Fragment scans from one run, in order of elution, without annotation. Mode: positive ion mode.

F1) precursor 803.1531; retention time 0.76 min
++++ over 70%: 423.0807
++ 10 to 30%: 641.0917, 381.0715, 363.0605
+ up to 10%: 705.1702, 645.4395, 581.0712, 521.0605, 517.2378, 501.7590, 483.1037, 441.0916, 413.9304, 329.1572, 321.0486, 189.0072

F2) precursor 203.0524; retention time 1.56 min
++++ over 70%: 203.0525
+ up to 10%: 162.0072, 161.9448, 161.1329, 161.0964, 148.9767, 147.1169, 143.0701, 133.9739, 133.1011, 130.9663, 128.9505, 128.8908, 126.9551, 125.0598, 119.0857, 117.9797, 115.0386, 114.9574, 113.9640, 109.1015, 107.0859, 105.0705, 95.0859, 93.0702, 91.0546, 84.9601, 81.0703

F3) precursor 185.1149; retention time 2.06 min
++++ over 70%: 84.9602
+++ 30 to 70%: 185.1147, 117.9799
++ 10 to 30%: 143.9967, 125.9863, 116.9721, 115.9643, 114.9565, 102.9706
+ up to 10%: 162.0071, 161.9697, 161.9453, 151.9765, 143.9590, 139.9881, 133.9749, 132.9671, 131.9741, 120.9809, 113.9639, 98.9617, 90.9483

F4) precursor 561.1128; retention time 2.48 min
++++ over 70%: 219.0177
+++ 30 to 70%: 515.1068, 347.0645, 185.0119
++ 10 to 30%: 497.0945, 387.0608, 369.0489, 287.0441, 261.0285, 245.0332, 243.0171, 237.0280, 203.0221, 201.0069, 177.0074, 161.0123, 158.9967, 143.0011, 116.9865, 98.9761
+ up to 10%: 533.1122, 365.0771, 351.0388, 285.0281, 273.0283, 182.9964, 170.9970, 131.0020

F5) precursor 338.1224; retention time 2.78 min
++++ over 70%: 297.0943, 265.0680
+++ 30 to 70%: 278.1020, 247.0574
++ 10 to 30%: 338.1237, 131.0339
+ up to 10%: 260.0927, 208.0968, 163.0365

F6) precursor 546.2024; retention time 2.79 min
++++ over 70%: 230.1294, 229.1221, 140.0681
+++ 30 to 70%: 199.1119, 138.0220
++ 10 to 30%: 384.1152, 366.1096, 348.1284, 245.1170, 233.1170, 217.1219, 201.1274
+ up to 10%: 511.1785, 330.0028, 320.1028, 263.1280, 247.1333, 231.1362, 227.9713, 215.1071, 211.1116, 203.9721, 200.1176, 187.1117, 181.0494, 132.0119, 120.9954, 85.0288

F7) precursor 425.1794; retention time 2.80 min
++++ over 70%: 210.0840
+++ 30 to 70%: 209.0806
++ 10 to 30%: 196.0684, 195.0650, 178.0578, 177.0544
+ up to 10%: 425.1778, 192.0734, 150.0630, 149.0596

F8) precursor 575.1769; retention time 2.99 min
++++ over 70%: 575.1759
++ 10 to 30%: 361.0891, 217.0470
+ up to 10%: 531.2041, 485.1416, 429.2093, 429.1384, 413.1418, 349.1109, 345.0956, 331.1018, 319.0782, 301.1513, 293.0623, 289.0692, 273.0738, 267.1594, 261.0381, 259.0565, 249.1485, 233.1541, 231.1382, 215.1426, 213.1279, 189.1278, 173.0572, 172.0495, 85.0292

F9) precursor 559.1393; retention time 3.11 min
++++ over 70%: 559.1332, 361.0892
+++ 30 to 70%: 217.0471
+ up to 10%: 433.1820, 399.1644, 379.2450, 345.0947, 311.1195, 293.1122, 291.1569, 273.0745, 263.1015, 259.0583, 251.1646, 247.1331, 235.1695, 235.1320, 233.1541, 217.1590, 215.1431, 197.1333, 187.1487, 175.1123, 173.0578, 159.1172, 145.1011, 129.0548, 85.0290

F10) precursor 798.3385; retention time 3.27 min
++++ over 70%: 211.0964
++ 10 to 30%: 193.0859, 165.0910
+ up to 10%: 229.1069, 197.0811, 179.0703, 151.0754, 133.0649, 125.0596, 105.0702

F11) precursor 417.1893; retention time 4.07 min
++++ over 70%: 417.1880
+++ 30 to 70%: 208.0685, 207.0650
++ 10 to 30%: 194.0528, 193.0495, 176.0422, 175.0389
+ up to 10%: 350.0742, 324.0944, 322.0789, 296.0992, 278.0879, 255.1357, 225.0894, 202.1674, 191.0703, 167.0701, 166.0580, 165.0546, 148.0474, 147.0439, 91.0545

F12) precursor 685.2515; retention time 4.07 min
++++ over 70%: 231.1378
++ 10 to 30%: 213.1269
+ up to 10%: 536.2899, 496.5136, 437.1950, 419.1876, 405.1701, 230.1283, 219.2357, 187.1116, 171.1645, 85.0288

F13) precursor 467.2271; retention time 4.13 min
++++ over 70%: 467.2249, 201.1637
+++ 30 to 70%: 219.1743, 173.1326, 159.1168, 145.1011, 127.0390, 119.0858, 95.0860, 85.0289
++ 10 to 30%: 417.1901, 203.1790, 199.1478, 187.1481, 175.1480, 161.1326, 159.0289, 147.1167, 133.1011, 121.1012, 109.1016, 109.0288, 107.0859, 105.0702, 97.0287, 93.0702, 81.0705, 81.0340

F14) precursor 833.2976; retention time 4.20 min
++++ over 70%: 833.2949
+++ 30 to 70%: 175.0365
++ 10 to 30%: 205.0470
+ up to 10%: 784.6310, 637.2156, 636.2161, 635.2172, 586.0218, 453.1519, 440.1426, 439.1380, 429.1534, 415.1373, 409.1251, 357.1471, 292.8660, 232.0697, 218.0550, 185.0770

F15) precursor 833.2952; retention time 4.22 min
++++ over 70%: 833.2950
++ 10 to 30%: 205.0470, 175.0363
+ up to 10%: 655.6373, 635.2094, 465.4092, 429.1504, 409.1254, 378.4479, 308.1259, 199.8313, 155.9158, 85.0289

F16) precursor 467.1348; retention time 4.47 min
++++ over 70%: 261.0731
+++ 30 to 70%: 423.1417, 263.0887, 229.0469, 203.0676
++ 10 to 30%: 259.0572, 231.0624, 197.0208
+ up to 10%: 435.1068, 405.1308, 359.0872, 245.0783, 244.0341, 235.0945, 231.0276, 201.1638, 199.0364, 175.0725, 145.1020

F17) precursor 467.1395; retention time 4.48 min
++++ over 70%: 229.0470
+++ 30 to 70%: 263.0888, 261.0729, 203.0679
++ 10 to 30%: 435.1067, 423.1435, 259.0575, 231.0624, 197.0206
+ up to 10%: 449.0815, 439.0979, 411.1035, 405.1299, 403.0778, 391.1131, 359.0893, 244.0343, 235.0934, 231.0265, 201.1641, 199.0368, 192.0390, 175.0731, 159.1164, 145.1008, 127.0388, 105.0704, 85.0286

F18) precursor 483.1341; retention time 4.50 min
++++ over 70%: 483.1328, 231.0262
+++ 30 to 70%: 451.0994
++ 10 to 30%: 439.1360, 395.1479
+ up to 10%: 465.1148, 433.0885, 421.1264, 407.1108, 389.1003, 377.1364, 261.0734, 260.0655, 246.0504, 245.0213, 235.1695, 229.0475, 219.1754, 217.1586, 216.0756, 202.0611, 201.1638, 201.0529, 173.1324, 145.1018, 107.0863, 97.0290, 95.0864

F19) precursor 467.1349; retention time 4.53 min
++++ over 70%: 229.0470, 198.0287
+++ 30 to 70%: 261.0731
++ 10 to 30%: 439.1374, 435.1060, 407.1108, 391.1158, 359.0891, 230.0547, 202.0600, 197.0208
+ up to 10%: 403.0776, 395.1403, 375.0786, 371.0459, 363.1172, 337.1022, 293.1118, 263.0881, 260.0649, 259.0581, 231.0620, 211.0368, 203.0670, 201.1643, 201.0519, 199.0370

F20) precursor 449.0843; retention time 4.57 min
++++ over 70%: 208.0685, 207.0651
+++ 30 to 70%: 193.0495, 175.0388
++ 10 to 30%: 194.0529, 176.0422
+ up to 10%: 364.0891, 304.0684, 243.0262, 166.0579, 165.0546, 148.0472, 147.0439

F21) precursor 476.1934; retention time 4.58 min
++++ over 70%: 207.0651
++ 10 to 30%: 193.0495, 175.0389
+ up to 10%: 409.0929, 399.1076, 377.0652, 367.0800, 363.0868, 349.0704, 285.0390, 221.0446, 165.0546, 147.0440

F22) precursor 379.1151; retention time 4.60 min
++++ over 70%: 379.1165
++ 10 to 30%: 347.0560, 319.0595, 291.0648, 263.0716
+ up to 10%: 351.0869, 307.0975, 273.0551, 235.0762, 152.1154, 130.1418

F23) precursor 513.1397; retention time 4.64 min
++++ over 70%: 513.1437, 481.1119
+++ 30 to 70%: 276.0609, 261.0734, 244.0340
++ 10 to 30%: 469.1492, 449.0823, 409.0902, 275.0535, 260.0665, 243.0268, 229.0476
+ up to 10%: 510.0741, 495.1275, 451.1349, 437.1297, 437.0787, 387.2166, 371.1564, 244.0576, 231.0635, 216.0763, 150.8885, 85.0295

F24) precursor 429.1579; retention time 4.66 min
++++ over 70%: 221.0807, 190.0623
+++ 30 to 70%: 189.0545
++ 10 to 30%: 365.1019, 347.0910, 337.1068, 207.0651, 205.0496, 193.0858, 191.0702, 175.0388, 161.0596
+ up to 10%: 429.1534, 397.1290, 379.1194, 351.1228, 333.0747, 319.0959, 309.1110, 305.0800, 287.0698, 277.0856, 249.0905, 193.0497, 191.0343, 165.0908, 159.0440, 147.0435

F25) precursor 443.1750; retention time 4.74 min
++++ over 70%: 235.0939
+++ 30 to 70%: 205.0493
++ 10 to 30%: 411.1071, 231.0619, 191.0707
+ up to 10%: 379.0801, 375.2137, 337.0706, 333.0778, 333.0390, 310.8784, 306.1350, 293.0783, 291.0663, 203.0672, 199.0370, 191.0341, 189.0551, 177.0548, 173.0239, 159.0438, 129.1561, 116.9933, 90.9772

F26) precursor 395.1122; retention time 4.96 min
++++ over 70%: 363.0856, 303.0646
+++ 30 to 70%: 395.1079, 335.0905, 331.0596, 307.0963, 275.0697, 203.0699, 191.0703, 189.0544
++ 10 to 30%: 381.0963, 293.0814, 247.0758, 205.0504, 204.0788, 190.0619, 159.0440
+ up to 10%: 367.1176, 321.0756, 279.1013, 263.1090, 219.0810, 191.0857, 191.0336, 175.0392, 173.0234, 161.0599, 119.0862

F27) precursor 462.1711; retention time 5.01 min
++++ over 70%: 207.0651
++ 10 to 30%: 193.0496, 175.0389
+ up to 10%: 363.0852, 353.1013, 325.1055, 165.0546, 147.0439

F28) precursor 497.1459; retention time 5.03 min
++++ over 70%: 497.1438
+++ 30 to 70%: 465.1166, 260.0652, 229.0469
++ 10 to 30%: 453.1520, 421.1258, 409.1632, 261.0738, 259.0577, 231.0622, 228.0387
+ up to 10%: 437.1229, 290.0757, 289.0717, 244.0345, 216.9960, 216.0758, 181.1335, 176.8359, 117.9414, 94.1027, 83.8651

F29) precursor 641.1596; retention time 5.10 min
++++ over 70%: 231.0628, 199.0365
+++ 30 to 70%: 229.0472, 228.0389
++ 10 to 30%: 609.1402, 435.1038, 433.0893, 404.0859, 227.0312
+ up to 10%: 641.1610, 597.1777, 497.2306, 436.1165, 377.4624, 230.0556, 202.0587, 198.0292, 109.9918, 98.9153

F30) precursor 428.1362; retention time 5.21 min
++++ over 70%: 206.0573
+++ 30 to 70%: 205.0496
++ 10 to 30%: 207.0651
+ up to 10%: 411.1059, 379.0805, 347.0545, 319.0599, 291.0638, 191.0340, 173.0237

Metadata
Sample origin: Stachytarpheta cayennensis
Mass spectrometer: Q Exactive
Run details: material: plant; latitude and longitude as deposited: 21.63 N, 158.05 W; method: C18 reverse phase, positive mode, Q Exactive; extract: methanol-water (4:1)
Study: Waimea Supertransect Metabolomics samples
